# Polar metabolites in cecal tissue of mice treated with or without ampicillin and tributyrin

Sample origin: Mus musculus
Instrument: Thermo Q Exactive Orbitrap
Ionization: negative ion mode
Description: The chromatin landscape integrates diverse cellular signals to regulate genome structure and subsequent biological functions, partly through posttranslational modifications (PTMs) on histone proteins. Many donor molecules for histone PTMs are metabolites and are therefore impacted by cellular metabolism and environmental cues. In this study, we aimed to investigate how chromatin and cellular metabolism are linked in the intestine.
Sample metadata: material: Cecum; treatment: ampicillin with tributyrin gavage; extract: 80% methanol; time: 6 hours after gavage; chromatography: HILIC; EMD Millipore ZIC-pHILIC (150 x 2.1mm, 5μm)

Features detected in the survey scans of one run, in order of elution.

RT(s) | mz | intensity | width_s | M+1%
1683 | 61.008 | 1.0e5 | 6 | -
1687 | 72.997 | 1.2e5 | 18 | -
1687 | 130.041 | 5.7e4 | 16 | -
1687 | 91.030 | 4.9e4 | 10 | -
1687 | 108.020 | 4.4e4 | 18 | -
1689 | 149.994 | 5.5e4 | 10 | -
1691 | 88.040 | 3.4e5 | 50 | -
1693 | 94.981 | 2.2e5 | 78 | -
1695 | 130.087 | 1.4e5 | 54 | -
1699 | 121.052 | 9.9e4 | 10 | -
1699 | 91.030 | 7.3e4 | 8 | -
1701 | 112.052 | 3.2e5 | 61 | -
1701 | 99.020 | 5.5e4 | 477 | -
1703 | 91.030 | 7.9e4 | 16 | -
1703 | 149.994 | 5.7e4 | 12 | -
1707 | 88.041 | 4.3e5 | 20 | -
1709 | 72.996 | 1.4e5 | 10 | -
1709 | 114.936 | 7.5e4 | 22 | -
1717 | 61.008 | 1.4e5 | 12 | -
1718 | 91.030 | 5.5e4 | 8 | -
1722 | 88.040 | 4.4e5 | 12 | 5
1722 | 61.008 | 1.4e5 | 10 | -
1726 | 94.981 | 2.1e5 | 77 | -
1726 | 60.977 | 1.5e5 | 32 | -
1726 | 149.994 | 6.2e4 | 10 | -
1728 | 61.007 | 7.7e4 | 8 | -
1732 | 132.057 | 1.7e5 | 8 | -
1732 | 128.035 | 1.4e5 | 18 | -
1732 | 130.087 | 1.4e5 | 47 | -
1732 | 145.052 | 1.3e5 | 10 | -
1732 | 91.030 | 7.9e4 | 12 | -
1732 | 147.068 | 6.8e4 | 10 | -
1732 | 148.052 | 6.7e4 | 10 | -
1732 | 136.052 | 6.6e4 | 24 | -
1732 | 121.052 | 6.6e4 | 8 | -
1732 | 159.068 | 5.3e4 | 8 | -
1732 | 171.067 | 5.1e4 | 10 | -
1732 | 133.052 | 5.0e4 | 8 | -
1732 | 157.052 | 4.6e4 | 10 | -
1732 | 122.036 | 4.6e4 | 14 | -
1734 | 61.009 | 1.5e5 | 8 | -
1738 | 112.052 | 3.5e5 | 26 | -
1738 | 72.997 | 1.2e5 | 16 | -
1738 | 114.936 | 7.3e4 | 16 | -
1742 | 82.041 | 3.4e5 | 34 | -
1742 | 132.057 | 2.2e5 | 8 | -
1742 | 145.052 | 1.3e5 | 24 | -
1742 | 107.045 | 1.1e5 | 26 | -
1742 | 163.063 | 6.9e4 | 8 | -
1742 | 133.052 | 6.6e4 | 22 | -
1742 | 159.067 | 5.7e4 | 8 | -
1742 | 131.036 | 5.5e4 | 20 | -
1742 | 118.041 | 5.2e4 | 26 | -
1742 | 157.052 | 4.8e4 | 12 | -
1744 | 114.936 | 9.2e4 | 14 | -
1750 | 96.009 | 5.2e4 | 91 | -
1752 | 112.052 | 3.6e5 | 39 | -
1754 | 111.009 | 4.6e4 | 107 | -
1758 | 154.087 | 5.8e4 | 611 | -
1762 | 61.008 | 1.4e5 | 10 | -
1766 | 114.936 | 8.6e4 | 10 | -
1772 | 61.009 | 7.9e4 | 8 | -
1772 | 114.936 | 7.8e4 | 6 | -
1772 | 60.931 | 4.2e4 | 37 | -
1774 | 72.997 | 1.6e5 | 24 | -
1776 | 137.941 | 5.4e4 | 55 | -
1778 | 145.052 | 2.0e5 | 8 | -
1778 | 91.030 | 1.1e5 | 28 | -
1778 | 133.052 | 1.1e5 | 8 | -
1778 | 122.036 | 7.2e4 | 10 | -
1778 | 157.052 | 6.0e4 | 10 | -
1778 | 105.046 | 5.9e4 | 8 | -
1778 | 163.063 | 5.6e4 | 8 | -
1778 | 131.036 | 5.6e4 | 6 | -
1778 | 171.067 | 5.3e4 | 18 | -
1778 | 69.009 | 4.3e4 | 6 | -
1780 | 82.041 | 3.4e5 | 24 | -
1782 | 61.997 | 9.4e4 | 114 | -
1782 | 60.978 | 5.9e4 | 12 | -
1791 | 114.936 | 1.1e5 | 20 | -
1793 | 102.056 | 2.1e5 | 114 | -
1793 | 61.008 | 1.5e5 | 8 | -
